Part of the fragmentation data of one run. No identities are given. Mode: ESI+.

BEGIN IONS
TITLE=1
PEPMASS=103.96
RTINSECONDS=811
58.0655 18
62.0601 17
62.9820 100
END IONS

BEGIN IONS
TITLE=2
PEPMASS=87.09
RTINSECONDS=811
53.0389 13
58.0655 4
70.0650 100
87.0919 25
END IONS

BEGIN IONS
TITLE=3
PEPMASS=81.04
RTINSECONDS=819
53.9976 31
54.0343 100
END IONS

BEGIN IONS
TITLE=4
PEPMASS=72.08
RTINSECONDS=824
55.0547 28
56.0497 1
57.0574 17
72.0810 100
END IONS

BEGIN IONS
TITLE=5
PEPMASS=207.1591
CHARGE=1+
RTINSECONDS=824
50.9023 5
55.0547 13
57.0700 42
63.0573 4
65.0969 5
71.9228 5
83.0851 5
89.0595 100
101.0964 12
107.0698 6
133.0858 12
150.0531 5
151.0958 11
165.1130 6
END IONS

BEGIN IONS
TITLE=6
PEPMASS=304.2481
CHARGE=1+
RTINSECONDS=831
53.0024 6
55.0547 12
69.0700 73
111.1163 100
199.1682 14
END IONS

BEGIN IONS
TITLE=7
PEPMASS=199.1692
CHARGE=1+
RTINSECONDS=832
53.0026 9
55.0547 13
69.0700 100
111.1163 86
END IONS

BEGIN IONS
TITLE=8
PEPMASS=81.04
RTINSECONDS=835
53.9976 26
54.0342 100
71.0747 4
END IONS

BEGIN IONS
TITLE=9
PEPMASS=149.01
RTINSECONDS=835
62.9293 50
72.9903 5
73.0649 26
121.9666 9
125.9974 100
END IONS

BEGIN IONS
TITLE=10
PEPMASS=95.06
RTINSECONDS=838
53.9978 89
54.0343 61
61.9628 4
68.0496 12
95.0600 100
END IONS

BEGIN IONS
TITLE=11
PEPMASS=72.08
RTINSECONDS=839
53.0389 1
55.0547 29
56.0498 1
57.0578 15
72.0810 100
END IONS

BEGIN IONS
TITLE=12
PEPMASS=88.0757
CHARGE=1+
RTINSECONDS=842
60.0809 2
70.0650 61
71.0491 3
71.0685 2
88.0761 100
END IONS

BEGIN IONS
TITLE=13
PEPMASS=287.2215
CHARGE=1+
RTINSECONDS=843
53.0026 4
55.0547 16
69.0699 90
73.0282 3
100.0763 4
111.1174 100
171.1474 11
END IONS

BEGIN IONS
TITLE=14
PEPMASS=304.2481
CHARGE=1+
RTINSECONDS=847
53.0028 6
55.0548 12
69.0700 74
111.1163 100
199.1682 12
END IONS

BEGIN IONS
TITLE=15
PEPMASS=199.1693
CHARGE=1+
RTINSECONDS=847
53.0026 8
55.0547 15
69.0699 100
111.1173 59
END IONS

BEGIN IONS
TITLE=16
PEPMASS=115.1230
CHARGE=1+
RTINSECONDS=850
55.0547 36
57.0574 6
72.0810 100
74.0964 49
98.0962 6
115.1230 5
END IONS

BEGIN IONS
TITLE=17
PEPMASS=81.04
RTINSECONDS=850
53.0510 5
53.9977 31
54.0342 100
60.0381 6
END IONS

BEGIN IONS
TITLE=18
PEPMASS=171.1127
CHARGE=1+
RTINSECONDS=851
55.0546 5
57.0573 11
72.0444 21
72.0810 14
74.0964 30
84.0809 11
89.0707 13
100.1124 4
108.0804 8
111.0919 22
111.1164 8
113.1068 8
121.9665 16
123.9635 4
125.1077 100
128.9542 3
144.9830 3
154.0866 4
171.1134 89
END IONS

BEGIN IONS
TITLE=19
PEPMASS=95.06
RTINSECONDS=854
53.9978 90
54.0343 56
68.0496 12
95.0601 100
END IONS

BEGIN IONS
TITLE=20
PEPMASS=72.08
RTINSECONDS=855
55.0547 30
56.0497 2
57.0578 16
72.0810 100
END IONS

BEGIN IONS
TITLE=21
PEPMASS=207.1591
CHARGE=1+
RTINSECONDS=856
55.0547 14
57.0702 32
89.0596 100
101.0964 9
107.0699 7
111.1053 4
124.0867 6
133.0859 8
151.0959 9
165.1151 6
END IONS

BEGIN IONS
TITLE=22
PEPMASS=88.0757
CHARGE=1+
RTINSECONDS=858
53.0389 2
70.0650 58
71.0492 3
71.0685 2
88.0753 100
END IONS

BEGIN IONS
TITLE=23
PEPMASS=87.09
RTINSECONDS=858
53.0389 10
58.0654 4
70.0655 100
87.0918 17
END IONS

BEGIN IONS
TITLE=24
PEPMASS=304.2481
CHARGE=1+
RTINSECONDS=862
53.0024 6
55.0544 11
69.0700 73
83.0853 4
111.1164 100
164.9200 4
199.1682 14
END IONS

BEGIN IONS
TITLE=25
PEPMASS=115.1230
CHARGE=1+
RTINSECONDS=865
55.0544 35
57.0575 6
70.0649 3
72.0806 100
74.0965 47
98.0961 6
115.1232 5
END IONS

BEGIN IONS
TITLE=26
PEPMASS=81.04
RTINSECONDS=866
53.9976 34
54.0343 100
56.9113 5
61.0605 5
END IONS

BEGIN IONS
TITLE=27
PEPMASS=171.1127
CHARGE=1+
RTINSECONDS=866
55.0543 11
57.0573 10
72.0446 23
72.0810 9
83.0851 4
84.0809 4
89.0707 10
100.1115 3
108.0804 11
111.0921 13
125.1078 100
171.1133 85
END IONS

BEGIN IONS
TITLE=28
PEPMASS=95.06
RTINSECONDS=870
53.9980 100
54.0342 50
68.0496 11
95.0607 87
END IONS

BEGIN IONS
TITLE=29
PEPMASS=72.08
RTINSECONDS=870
53.0389 1
55.0547 28
56.0497 1
57.0578 14
72.0810 100
END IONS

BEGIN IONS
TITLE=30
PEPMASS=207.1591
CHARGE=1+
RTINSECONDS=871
55.0546 8
57.0701 32
83.0858 5
89.0595 100
101.0964 16
107.0708 4
108.0879 4
124.0880 4
133.0858 18
151.0958 10
END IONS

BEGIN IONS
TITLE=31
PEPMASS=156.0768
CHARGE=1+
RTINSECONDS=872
58.0651 5
70.0655 4
83.0606 22
93.0444 18
95.0600 32
95.9488 4
110.0717 100
113.1068 19
138.1031 6
139.0858 5
156.0778 18
END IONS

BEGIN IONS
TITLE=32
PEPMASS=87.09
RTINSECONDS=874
53.0389 17
58.0655 11
70.0655 100
87.0920 21
END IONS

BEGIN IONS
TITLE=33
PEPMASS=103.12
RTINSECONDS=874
56.0497 4
58.0656 44
70.0654 5
72.0811 100
END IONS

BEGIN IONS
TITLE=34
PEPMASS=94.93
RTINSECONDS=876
53.9978 100
54.0344 57
63.8895 4
68.0496 20
94.9291 21
END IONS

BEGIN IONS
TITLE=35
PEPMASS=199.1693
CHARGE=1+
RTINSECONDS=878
53.0026 8
55.0547 16
69.0699 100
111.1174 71
END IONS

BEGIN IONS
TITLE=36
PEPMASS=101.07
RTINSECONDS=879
59.0605 100
60.0447 11
60.0557 3
END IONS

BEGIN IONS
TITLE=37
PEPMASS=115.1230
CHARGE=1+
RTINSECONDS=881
55.0544 35
57.0574 6
72.0805 100
74.0965 42
98.0961 5
115.1236 5
END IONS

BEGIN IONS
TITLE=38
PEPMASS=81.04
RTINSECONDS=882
53.9976 29
54.0342 100
END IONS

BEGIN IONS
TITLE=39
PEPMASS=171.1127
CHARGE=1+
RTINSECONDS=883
55.0546 10
57.0577 10
70.0649 4
72.0445 26
72.0810 14
84.0809 4
89.0707 11
100.1115 7
108.0804 12
111.0920 17
113.1080 3
125.1076 100
171.1132 76
END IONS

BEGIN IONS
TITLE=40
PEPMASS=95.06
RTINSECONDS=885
53.9977 100
54.0343 53
68.0496 21
83.8904 5
95.0601 100
END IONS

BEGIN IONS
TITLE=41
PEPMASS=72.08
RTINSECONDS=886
53.0389 1
55.0547 25
56.0497 2
57.0578 14
70.0654 2
72.0809 100
END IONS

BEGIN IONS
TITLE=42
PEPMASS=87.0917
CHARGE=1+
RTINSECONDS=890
53.0389 13
58.0655 5
70.0655 100
87.0918 20
END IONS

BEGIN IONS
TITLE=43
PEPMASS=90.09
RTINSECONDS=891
70.0650 13
72.0806 100
73.0839 4
90.0913 46
END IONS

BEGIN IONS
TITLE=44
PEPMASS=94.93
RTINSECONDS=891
53.9978 100
54.0343 56
68.0496 23
94.9291 72
END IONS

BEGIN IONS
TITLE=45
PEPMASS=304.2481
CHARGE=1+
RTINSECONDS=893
53.0024 4
55.0544 11
69.0700 76
111.1164 100
199.1682 13
END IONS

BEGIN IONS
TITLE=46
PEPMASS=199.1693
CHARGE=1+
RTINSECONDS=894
53.0025 9
55.0544 15
69.0701 100
111.1165 75
END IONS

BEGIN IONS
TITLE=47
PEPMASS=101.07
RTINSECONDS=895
59.0606 100
60.0448 13
101.0714 6
END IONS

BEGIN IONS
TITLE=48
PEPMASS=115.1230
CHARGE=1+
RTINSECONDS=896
55.0547 36
57.0578 6
72.0810 100
74.0964 33
98.0960 5
115.1232 5
END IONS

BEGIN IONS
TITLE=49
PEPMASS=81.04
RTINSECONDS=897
53.9977 20
54.0343 100
END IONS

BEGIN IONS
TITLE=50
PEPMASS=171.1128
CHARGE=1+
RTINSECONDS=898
55.0546 11
57.0577 11
72.0445 25
72.0809 18
84.0809 10
89.0707 11
100.1115 7
108.0804 8
111.0918 17
125.1075 100
171.1131 71
END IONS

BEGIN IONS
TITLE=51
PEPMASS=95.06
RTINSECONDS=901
53.9978 75
54.0343 40
68.0496 10
95.0600 100
END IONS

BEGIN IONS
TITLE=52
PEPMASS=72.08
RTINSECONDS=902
55.0547 26
56.0497 1
57.0578 12
70.0649 2
72.0810 100
END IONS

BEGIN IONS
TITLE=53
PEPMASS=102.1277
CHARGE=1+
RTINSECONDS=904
57.0700 3
58.0655 17
61.0398 6
72.0812 4
74.0964 21
102.1281 100
END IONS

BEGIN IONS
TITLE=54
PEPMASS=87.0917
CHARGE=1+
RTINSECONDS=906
53.0389 12
58.0655 4
70.0650 100
87.0918 19
END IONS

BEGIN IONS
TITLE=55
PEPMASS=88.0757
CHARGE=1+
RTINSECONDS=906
70.0649 60
71.0491 2
71.0685 2
79.9595 2
88.0761 100
END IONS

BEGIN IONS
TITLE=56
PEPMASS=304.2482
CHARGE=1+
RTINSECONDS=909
53.0026 5
55.0546 10
69.0699 70
111.1163 100
199.1688 14
END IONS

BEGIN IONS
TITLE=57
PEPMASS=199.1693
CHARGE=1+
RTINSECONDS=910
53.0024 9
55.0548 12
69.0700 100
111.1163 61
END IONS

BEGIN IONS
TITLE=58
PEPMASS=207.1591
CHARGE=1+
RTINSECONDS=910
55.0546 11
57.0700 27
59.0055 3
83.0858 7
89.0596 100
100.0241 5
101.0964 21
133.0858 18
159.1232 7
END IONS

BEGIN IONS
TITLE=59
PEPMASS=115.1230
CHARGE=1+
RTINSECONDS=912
55.0547 38
57.0578 7
72.0810 100
74.0964 43
98.0960 6
115.1232 5
END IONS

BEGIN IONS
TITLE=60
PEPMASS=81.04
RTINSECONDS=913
53.9977 24
54.0343 100
60.0708 5
60.8930 4
68.9134 5
68.9172 5
END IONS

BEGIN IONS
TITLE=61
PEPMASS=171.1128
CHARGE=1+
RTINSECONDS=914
55.0546 13
57.0577 5
70.0654 3
72.0445 29
72.0810 12
83.0858 4
84.0809 11
89.0707 14
108.0804 10
111.0916 22
125.1074 100
171.1131 93
END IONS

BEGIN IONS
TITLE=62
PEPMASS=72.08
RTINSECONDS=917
55.0547 30
56.0497 2
57.0578 15
72.0809 100
END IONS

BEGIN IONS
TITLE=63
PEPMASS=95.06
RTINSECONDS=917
53.9977 78
54.0343 41
58.9642 4
68.0496 8
95.0599 100
END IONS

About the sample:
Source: Homo sapiens
Mass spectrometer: Q Exactive
Smoking: ExSmoker
Extract: chloroform/methanol/water (1:3:1)
Clinical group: resistant hypertension patients
Material: urine
Method: pHILIC, Q Exactive, positive mode MS/MS
Project: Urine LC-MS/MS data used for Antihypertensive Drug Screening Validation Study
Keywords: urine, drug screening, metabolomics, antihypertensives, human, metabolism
